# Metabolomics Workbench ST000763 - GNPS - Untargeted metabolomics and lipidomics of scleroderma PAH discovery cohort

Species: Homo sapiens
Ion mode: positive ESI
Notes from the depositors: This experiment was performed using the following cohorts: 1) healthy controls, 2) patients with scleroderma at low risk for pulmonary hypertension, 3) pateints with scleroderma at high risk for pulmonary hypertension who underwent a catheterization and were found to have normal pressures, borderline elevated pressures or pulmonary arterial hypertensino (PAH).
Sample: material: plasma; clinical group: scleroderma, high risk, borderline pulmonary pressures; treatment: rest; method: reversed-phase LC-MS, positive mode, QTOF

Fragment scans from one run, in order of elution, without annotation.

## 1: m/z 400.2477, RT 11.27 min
| m/z | rel. int. |
|---|---|
| 88.112 | 999 |
| 383.283 | 114 |
| 400.249 | 460 |

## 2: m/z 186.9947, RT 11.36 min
| m/z | rel. int. |
|---|---|
| 85.948 | 45 |
| 104.993 | 999 |
| 113.975 | 81 |
| 127.956 | 357 |
| 145.098 | 113 |
| 145.963 | 113 |
| 169.966 | 473 |
| 186.994 | 662 |

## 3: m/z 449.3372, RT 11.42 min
| m/z | rel. int. |
|---|---|
| 59.063 | 419 |
| 88.113 | 18 |
| 102.129 | 23 |
| 366.210 | 19 |
| 449.343 | 999 |

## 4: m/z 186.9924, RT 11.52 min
| m/z | rel. int. |
|---|---|
| 85.947 | 68 |
| 104.993 | 999 |
| 113.937 | 52 |
| 113.974 | 80 |
| 127.957 | 335 |
| 145.100 | 124 |
| 145.967 | 65 |
| 169.968 | 675 |
| 186.994 | 496 |

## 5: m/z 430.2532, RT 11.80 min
| m/z | rel. int. |
|---|---|
| 88.113 | 586 |
| 102.128 | 546 |
| 165.091 | 36 |
| 344.982 | 43 |
| 347.191 | 58 |
| 384.334 | 25 |
| 430.251 | 999 |

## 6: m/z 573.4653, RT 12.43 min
| m/z | rel. int. |
|---|---|
| 59.064 | 161 |
| 88.117 | 17 |
| 252.982 | 20 |
| 253.983 | 11 |
| 356.286 | 31 |
| 513.176 | 26 |
| 538.327 | 32 |
| 538.493 | 30 |
| 556.430 | 16 |
| 573.466 | 999 |

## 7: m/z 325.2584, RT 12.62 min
| m/z | rel. int. |
|---|---|
| 84.083 | 52 |
| 88.113 | 999 |
| 127.086 | 43 |
| 196.144 | 51 |
| 223.107 | 122 |
| 224.106 | 52 |
| 238.155 | 189 |
| 242.153 | 41 |
| 242.186 | 99 |
| 264.988 | 105 |
| 266.147 | 52 |
| 266.188 | 61 |
| 283.175 | 70 |
| 307.224 | 43 |
| 325.260 | 612 |

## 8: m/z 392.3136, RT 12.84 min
| m/z | rel. int. |
|---|---|
| 149.023 | 999 |
| 150.026 | 501 |
| 167.033 | 120 |
| 168.037 | 62 |
| 280.162 | 71 |

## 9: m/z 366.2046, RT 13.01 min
| m/z | rel. int. |
|---|---|
| 88.113 | 567 |
| 201.045 | 108 |
| 279.093 | 999 |

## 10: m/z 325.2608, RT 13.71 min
| m/z | rel. int. |
|---|---|
| 84.082 | 61 |
| 88.113 | 999 |
| 181.062 | 40 |
| 196.143 | 55 |
| 208.170 | 61 |
| 223.108 | 101 |
| 224.174 | 53 |
| 238.155 | 154 |
| 242.187 | 133 |
| 264.988 | 107 |
| 283.177 | 55 |
| 308.164 | 51 |
| 325.261 | 728 |

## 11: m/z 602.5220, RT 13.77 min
| m/z | rel. int. |
|---|---|
| 88.113 | 419 |
| 525.218 | 18 |
| 602.518 | 999 |

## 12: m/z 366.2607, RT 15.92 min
| m/z | rel. int. |
|---|---|
| 88.113 | 616 |
| 201.045 | 107 |
| 223.109 | 43 |
| 279.094 | 999 |
| 366.263 | 230 |

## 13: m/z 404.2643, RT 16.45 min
| m/z | rel. int. |
|---|---|
| 84.083 | 61 |
| 88.114 | 437 |
| 102.126 | 189 |
| 207.030 | 68 |
| 277.988 | 74 |
| 281.048 | 64 |
| 297.084 | 65 |
| 321.147 | 68 |
| 321.200 | 113 |
| 321.223 | 85 |
| 343.930 | 70 |
| 343.971 | 106 |
| 363.076 | 109 |
| 369.267 | 158 |
| 369.305 | 61 |
| 387.200 | 75 |
| 387.324 | 150 |
| 404.261 | 999 |

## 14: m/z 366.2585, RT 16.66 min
| m/z | rel. int. |
|---|---|
| 88.113 | 692 |
| 201.046 | 97 |
| 279.093 | 999 |
| 366.262 | 230 |

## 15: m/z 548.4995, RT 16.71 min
| m/z | rel. int. |
|---|---|
| 107.049 | 182 |
| 149.059 | 387 |
| 163.112 | 51 |
| 167.070 | 189 |
| 419.352 | 850 |
| 475.415 | 999 |
| 489.250 | 46 |
| 531.480 | 137 |
| 548.504 | 932 |

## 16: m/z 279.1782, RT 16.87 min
| m/z | rel. int. |
|---|---|
| 88.113 | 169 |
| 98.976 | 999 |
| 149.023 | 608 |
| 158.013 | 41 |
| 158.996 | 447 |
| 159.032 | 738 |
| 201.045 | 241 |
| 205.086 | 67 |
| 219.054 | 212 |
| 219.090 | 189 |

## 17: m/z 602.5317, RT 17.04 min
| m/z | rel. int. |
|---|---|
| 88.113 | 999 |
| 537.248 | 65 |

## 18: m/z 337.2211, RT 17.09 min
| m/z | rel. int. |
|---|---|
| 84.082 | 59 |
| 88.112 | 36 |
| 104.991 | 34 |
| 152.050 | 36 |
| 186.996 | 58 |
| 194.092 | 46 |
| 216.948 | 87 |
| 232.969 | 52 |
| 236.139 | 133 |
| 250.227 | 65 |
| 254.150 | 238 |
| 254.983 | 47 |
| 258.935 | 36 |
| 276.951 | 112 |
| 279.093 | 71 |
| 295.176 | 63 |
| 295.212 | 83 |
| 337.224 | 999 |

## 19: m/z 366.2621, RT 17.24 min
| m/z | rel. int. |
|---|---|
| 88.113 | 630 |
| 201.046 | 100 |
| 279.094 | 999 |
| 331.249 | 43 |
| 366.260 | 213 |

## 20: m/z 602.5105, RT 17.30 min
| m/z | rel. int. |
|---|---|
| 88.113 | 472 |
| 602.516 | 999 |

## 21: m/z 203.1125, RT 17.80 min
| m/z | rel. int. |
|---|---|
| 82.999 | 999 |
| 101.009 | 683 |
| 101.950 | 140 |
| 102.093 | 40 |
| 102.128 | 64 |
| 102.953 | 56 |
| 143.019 | 200 |
| 143.055 | 884 |
| 161.069 | 40 |
| 161.965 | 81 |
| 173.106 | 136 |
| 203.112 | 362 |

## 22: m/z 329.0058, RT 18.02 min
| m/z | rel. int. |
|---|---|
| 80.975 | 42 |
| 98.984 | 999 |
| 162.927 | 59 |
| 174.992 | 383 |
| 176.989 | 157 |
| 247.006 | 41 |
| 250.999 | 187 |
| 252.996 | 431 |
| 329.005 | 881 |

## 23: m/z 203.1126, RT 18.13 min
| m/z | rel. int. |
|---|---|
| 82.999 | 999 |
| 98.096 | 47 |
| 101.009 | 718 |
| 101.955 | 52 |
| 142.931 | 57 |
| 143.016 | 295 |
| 143.032 | 47 |
| 143.054 | 981 |
| 151.076 | 116 |
| 185.045 | 54 |
| 203.112 | 267 |

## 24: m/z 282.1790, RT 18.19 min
| m/z | rel. int. |
|---|---|
| 84.082 | 202 |
| 88.115 | 186 |
| 162.005 | 154 |
| 180.979 | 999 |
| 181.061 | 171 |
| 181.097 | 120 |
| 181.134 | 120 |
| 183.110 | 210 |
| 198.091 | 120 |
| 199.144 | 182 |
| 219.103 | 141 |
| 222.006 | 157 |
| 222.061 | 148 |
| 222.165 | 145 |
| 223.110 | 136 |
| 240.133 | 222 |
| 241.033 | 148 |
| 265.177 | 155 |

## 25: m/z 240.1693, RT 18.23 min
| m/z | rel. int. |
|---|---|
| 84.083 | 94 |
| 85.041 | 517 |
| 127.086 | 999 |
| 133.081 | 47 |
| 139.122 | 52 |
| 155.120 | 69 |
| 156.041 | 43 |
| 180.976 | 175 |
| 195.119 | 60 |
| 198.093 | 173 |
| 198.123 | 89 |
| 223.117 | 63 |
| 223.172 | 47 |
| 240.170 | 500 |

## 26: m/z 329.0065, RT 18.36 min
| m/z | rel. int. |
|---|---|
| 98.985 | 999 |
| 162.930 | 42 |
| 174.991 | 408 |
| 176.989 | 182 |
| 250.999 | 207 |
| 252.998 | 354 |
| 269.076 | 60 |
| 270.140 | 44 |
| 284.170 | 47 |
| 329.006 | 889 |

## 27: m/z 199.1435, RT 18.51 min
| m/z | rel. int. |
|---|---|
| 57.936 | 63 |
| 97.992 | 90 |
| 98.963 | 101 |
| 98.976 | 406 |
| 115.048 | 69 |
| 116.948 | 87 |
| 138.964 | 113 |
| 140.001 | 47 |
| 140.042 | 55 |
| 157.052 | 50 |
| 157.097 | 227 |
| 157.975 | 470 |
| 158.013 | 324 |
| 180.971 | 102 |
| 180.983 | 45 |
| 181.024 | 116 |
| 181.047 | 45 |
| 199.144 | 999 |

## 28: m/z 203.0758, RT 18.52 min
| m/z | rel. int. |
|---|---|
| 82.998 | 918 |
| 101.008 | 860 |
| 111.006 | 91 |
| 119.018 | 42 |
| 125.027 | 64 |
| 128.951 | 65 |
| 143.019 | 290 |
| 143.053 | 999 |
| 161.086 | 97 |
| 161.989 | 49 |
| 173.110 | 84 |
| 203.075 | 114 |
